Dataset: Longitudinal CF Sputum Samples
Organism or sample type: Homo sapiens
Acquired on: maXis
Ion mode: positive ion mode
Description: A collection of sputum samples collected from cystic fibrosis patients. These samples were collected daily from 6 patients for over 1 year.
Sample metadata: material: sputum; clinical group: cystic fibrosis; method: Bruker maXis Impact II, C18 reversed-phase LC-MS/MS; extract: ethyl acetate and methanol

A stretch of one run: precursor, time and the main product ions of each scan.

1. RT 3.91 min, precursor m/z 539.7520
productMz = { 188.070, 345.166, 235.120, 70.060, 226.116, 159.090, 84.040, 355.162, 146.059, 205.094 };
intensity = { 100, 48, 30, 27, 25, 23, 23, 22, 21, 17 };

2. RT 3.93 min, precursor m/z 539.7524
productMz = { 188.069, 345.168, 235.120, 70.059, 226.118, 159.090, 86.092, 84.040, 110.068, 136.074 };
intensity = { 100, 60, 54, 41, 31, 27, 25, 24, 23, 23 };

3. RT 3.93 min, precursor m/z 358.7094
productMz = { 173.127, 254.161, 185.103, 86.092, 237.135, 70.060, 259.154, 263.138, 120.078, 116.067 };
intensity = { 100, 39, 38, 30, 30, 21, 20, 16, 16, 15 };

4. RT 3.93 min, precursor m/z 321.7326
productMz = { 86.092, 143.115, 199.179, 147.111, 130.082, 129.100, 84.076, 246.183, 185.165, 227.176 };
intensity = { 100, 46, 37, 32, 23, 15, 14, 14, 14, 12 };

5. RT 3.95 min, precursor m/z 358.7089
productMz = { 173.126, 86.091, 237.135, 254.161, 185.101, 70.059, 120.077, 116.067, 259.152, 195.110 };
intensity = { 100, 55, 51, 42, 39, 33, 25, 22, 22, 18 };

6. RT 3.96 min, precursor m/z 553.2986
productMz = { 201.122, 297.158, 86.092, 306.144, 129.099, 116.067, 325.149, 229.119, 120.079, 229.152 };
intensity = { 100, 51, 26, 22, 21, 21, 20, 16, 14, 12 };

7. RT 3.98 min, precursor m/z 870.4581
productMz = { 398.169, 628.329, 287.135, 497.234, 629.332, 215.140, 399.168, 370.170, 270.107, 511.251 };
intensity = { 100, 83, 44, 41, 28, 27, 25, 23, 21, 20 };

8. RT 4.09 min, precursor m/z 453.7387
productMz = { 120.077, 451.231, 86.092, 185.055, 417.247, 230.077, 202.079, 175.117, 304.159, 249.124 };
intensity = { 100, 66, 65, 59, 39, 35, 34, 32, 28, 28 };

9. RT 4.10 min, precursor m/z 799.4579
productMz = { 300.157, 399.223, 187.106, 86.091, 301.161, 512.306, 288.152, 187.073, 613.360, 314.210 };
intensity = { 100, 53, 48, 33, 27, 19, 18, 14, 14, 13 };

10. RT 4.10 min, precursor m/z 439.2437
productMz = { 201.122, 86.092, 120.077, 147.110, 156.100, 243.110, 141.103, 226.081, 101.067, 260.196 };
intensity = { 100, 39, 38, 27, 21, 19, 19, 18, 16, 16 };

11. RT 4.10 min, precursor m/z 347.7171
productMz = { 110.067, 251.151, 223.155, 86.091, 178.131, 344.175, 302.162, 233.137, 252.153, 132.098 };
intensity = { 100, 94, 92, 67, 45, 43, 27, 20, 20, 17 };

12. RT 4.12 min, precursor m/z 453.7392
productMz = { 120.077, 451.232, 86.091, 230.079, 202.080, 417.247, 175.117, 184.069, 271.174, 288.205 };
intensity = { 100, 85, 82, 38, 38, 35, 32, 32, 30, 26 };

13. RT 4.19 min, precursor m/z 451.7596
productMz = { 173.127, 254.161, 86.091, 237.136, 401.232, 185.101, 70.060, 259.156, 195.112, 174.129 };
intensity = { 100, 42, 34, 27, 20, 18, 18, 16, 16, 11 };

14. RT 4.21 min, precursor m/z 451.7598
productMz = { 173.127, 254.161, 86.092, 237.134, 185.101, 70.060, 373.236, 401.230, 302.171, 174.130 };
intensity = { 100, 47, 37, 27, 23, 17, 14, 12, 11, 9 };

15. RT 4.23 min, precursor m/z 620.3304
productMz = { 540.005, 229.120, 477.989, 86.091, 201.123, 558.014, 136.074, 393.973, 455.986, 475.992 };
intensity = { 100, 44, 39, 39, 34, 33, 30, 20, 19, 18 };

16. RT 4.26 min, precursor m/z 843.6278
productMz = { 843.626, 159.090, 136.073, 120.078, 86.091, 130.063, 70.059, 112.082, 229.154, 191.116 };
intensity = { 100, 60, 59, 51, 44, 29, 26, 21, 17, 13 };

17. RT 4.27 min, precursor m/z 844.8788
productMz = { 229.154, 843.378, 159.089, 843.121, 86.092, 136.074, 120.077, 70.060, 130.063, 112.083 };
intensity = { 100, 65, 57, 48, 45, 38, 32, 23, 17, 15 };

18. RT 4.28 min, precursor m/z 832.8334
productMz = { 229.154, 70.060, 230.157, 455.178, 245.077, 541.225, 360.106, 442.160, 86.092, 340.151 };
intensity = { 100, 14, 10, 10, 10, 8, 7, 7, 6, 5 };

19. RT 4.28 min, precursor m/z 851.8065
productMz = { 229.153, 639.214, 805.829, 808.006, 70.061, 86.092, 803.313, 639.707, 229.120, 806.324 };
intensity = { 100, 24, 18, 17, 13, 11, 10, 10, 9, 9 };

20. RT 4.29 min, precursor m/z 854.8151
productMz = { 229.154, 70.060, 230.156, 805.824, 639.710, 639.210, 808.998, 86.094, 603.225, 806.325 };
intensity = { 100, 17, 14, 11, 11, 10, 9, 8, 8, 8 };

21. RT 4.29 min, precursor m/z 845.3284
productMz = { 229.154, 159.090, 86.091, 136.073, 843.624, 843.381, 120.077, 230.159, 130.063, 70.060 };
intensity = { 100, 35, 25, 20, 20, 16, 16, 15, 14, 12 };

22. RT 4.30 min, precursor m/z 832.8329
productMz = { 229.155, 230.159, 70.060, 455.182, 245.077, 86.092, 360.103, 409.172, 541.214, 699.255 };
intensity = { 100, 19, 12, 10, 10, 9, 9, 8, 7, 7 };

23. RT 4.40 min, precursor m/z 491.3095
productMz = { 86.092, 225.170, 468.366, 284.122, 155.079, 383.276, 355.285, 270.190, 253.167, 102.050 };
intensity = { 100, 65, 51, 36, 34, 31, 25, 25, 24, 21 };

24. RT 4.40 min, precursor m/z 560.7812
productMz = { 223.107, 251.103, 398.169, 380.147, 287.134, 86.091, 136.072, 224.111, 72.074, 370.173 };
intensity = { 100, 53, 41, 38, 25, 25, 20, 19, 19, 14 };

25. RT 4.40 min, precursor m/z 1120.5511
productMz = { 628.331, 398.167, 380.148, 629.332, 497.233, 1120.553, 251.103, 890.387, 741.414, 989.462 };
intensity = { 100, 40, 38, 26, 23, 20, 15, 14, 12, 11 };

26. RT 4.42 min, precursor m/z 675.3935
productMz = { 300.119, 318.131, 171.074, 102.051, 189.085, 431.216, 319.134, 245.183, 199.178, 86.091 };
intensity = { 100, 98, 42, 39, 33, 27, 19, 19, 17, 14 };

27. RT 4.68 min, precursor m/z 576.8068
productMz = { 120.078, 219.149, 86.093, 121.080, 564.315, 565.314, 159.088, 129.099, 416.191, 329.146 };
intensity = { 100, 41, 16, 12, 12, 11, 10, 9, 9, 8 };

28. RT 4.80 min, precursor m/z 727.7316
productMz = { 187.143, 86.092, 120.077, 215.137, 136.073, 230.077, 188.145, 377.145, 349.152, 129.099 };
intensity = { 100, 35, 32, 23, 22, 19, 18, 17, 17, 15 };

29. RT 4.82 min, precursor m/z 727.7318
productMz = { 187.142, 86.092, 120.078, 136.071, 377.147, 230.077, 173.054, 349.153, 233.127, 293.114 };
intensity = { 100, 27, 27, 25, 19, 19, 16, 15, 13, 12 };

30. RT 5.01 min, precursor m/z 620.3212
productMz = { 540.005, 477.987, 120.078, 207.113, 558.019, 393.972, 475.987, 455.979, 86.093, 331.951 };
intensity = { 100, 63, 53, 35, 35, 33, 23, 22, 18, 17 };
